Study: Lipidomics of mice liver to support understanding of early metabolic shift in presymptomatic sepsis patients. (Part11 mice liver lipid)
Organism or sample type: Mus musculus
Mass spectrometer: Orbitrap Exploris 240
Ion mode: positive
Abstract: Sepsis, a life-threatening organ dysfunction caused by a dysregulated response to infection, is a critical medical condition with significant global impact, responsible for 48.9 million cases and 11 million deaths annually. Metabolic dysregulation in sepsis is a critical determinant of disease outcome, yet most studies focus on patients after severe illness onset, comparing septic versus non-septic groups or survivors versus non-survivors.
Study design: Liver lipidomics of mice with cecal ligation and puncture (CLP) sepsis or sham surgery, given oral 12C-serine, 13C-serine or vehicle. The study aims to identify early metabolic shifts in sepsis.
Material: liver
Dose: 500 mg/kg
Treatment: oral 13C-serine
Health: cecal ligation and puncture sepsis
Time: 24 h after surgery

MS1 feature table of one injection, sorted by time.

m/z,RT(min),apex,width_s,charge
984.234,10.14,6.1e5,12,-
904.546,10.14,5.2e5,5,-
807.575,10.14,5.0e5,8,-
835.057,10.14,5.0e5,5,-
719.540,10.15,1.1e6,12,-
477.756,10.15,3.6e5,7,-
1006.527,10.16,5.0e5,6,-
222.112,10.17,2.9e5,15,-
945.573,10.18,4.9e5,4,-
842.083,10.18,3.9e5,4,-
1014.264,10.18,3.0e5,4,-
224.128,10.21,9.4e5,323,-
796.583,10.21,3.1e5,9,-
432.280,10.21,2.3e5,5,-
1068.498,10.21,2.0e5,3,-
372.101,10.21,1.2e5,5,-
658.540,10.22,1.0e6,11,1
760.463,10.22,1.6e5,10,-
781.584,10.22,1.5e5,3,-
463.130,10.22,1.4e5,5,-
686.572,10.23,4.3e5,10,-
700.587,10.23,2.3e5,7,-
663.495,10.24,7.8e5,12,1
679.471,10.24,7.5e5,11,-
1044.202,10.24,6.7e5,10,1
354.285,10.24,1.3e5,10,-
1101.265,10.25,1.3e5,8,-
732.547,10.25,1.2e5,3,-
687.575,10.26,2.1e5,9,1
288.922,10.28,2.5e5,10,-
214.918,10.28,2.4e5,12,-
350.893,10.28,2.4e5,10,-
368.425,10.28,1.4e5,12,-
282.905,10.29,3.0e5,12,-
1102.263,10.29,1.4e5,9,-
1072.232,10.29,1.3e5,6,-
1073.234,10.30,1.5e5,6,1
637.481,10.35,2.5e5,7,1
880.505,10.35,1.5e5,5,-
426.343,10.35,1.5e5,12,-
565.354,10.35,1.2e5,5,-
937.462,10.36,2.5e5,7,-
890.281,10.36,2.3e5,5,-
653.453,10.36,1.9e5,6,1
424.363,10.36,1.6e5,14,-
1004.445,10.36,1.3e5,3,-
891.473,10.36,1.2e5,5,-
227.175,10.36,1.2e5,10,-
632.525,10.37,2.1e5,8,-
926.447,10.37,1.7e5,4,-
748.543,10.37,1.6e5,6,-
371.241,10.38,7.6e5,18,1
802.284,10.38,1.8e5,7,-
564.359,10.38,1.3e5,7,-
874.487,10.39,9.9e5,16,1
719.578,10.39,4.1e5,10,-
629.455,10.39,3.8e5,14,-
854.514,10.39,2.4e5,14,-
388.254,10.39,1.6e5,12,-
1205.279,10.39,1.6e5,4,-
283.175,10.39,1.5e5,14,-
608.386,10.39,1.5e5,4,-
862.251,10.40,1.3e6,10,1
684.556,10.40,3.8e5,8,1
445.120,10.40,1.9e5,4,-
690.515,10.40,1.7e5,5,-
543.339,10.40,1.7e5,7,-
514.394,10.40,1.6e5,13,-
787.528,10.41,1.3e6,10,1
745.622,10.41,1.2e6,8,1
870.600,10.41,9.3e5,10,1
817.191,10.41,7.3e5,9,-
628.537,10.41,3.4e5,8,-
570.457,10.41,2.8e5,10,-
350.254,10.41,2.4e5,24,-
886.571,10.41,2.2e5,5,-
452.395,10.41,1.6e5,14,-
718.575,10.42,1.0e6,9,-
818.195,10.42,6.1e5,9,1
842.476,10.42,3.8e5,15,1
936.460,10.42,3.8e5,14,-
613.481,10.42,3.7e5,13,-
942.477,10.42,3.3e5,16,-
836.529,10.42,3.2e5,13,-
299.062,10.42,3.0e5,11,-
508.582,10.42,2.8e5,7,-
807.570,10.42,2.3e5,26,-
876.266,10.44,4.0e5,9,1
832.581,10.44,4.0e5,10,-
762.592,10.44,3.0e5,8,-
227.452,10.44,2.7e5,9,-
1042.335,10.45,8.1e5,11,1
608.526,10.45,6.0e5,9,1
1171.301,10.45,5.8e5,9,2
1193.280,10.45,3.6e5,7,2
747.630,10.45,3.5e5,8,-
814.525,10.45,3.1e5,13,-
827.628,10.45,3.0e5,8,-
355.070,10.45,2.8e5,7,-
1004.444,10.45,2.3e5,11,-
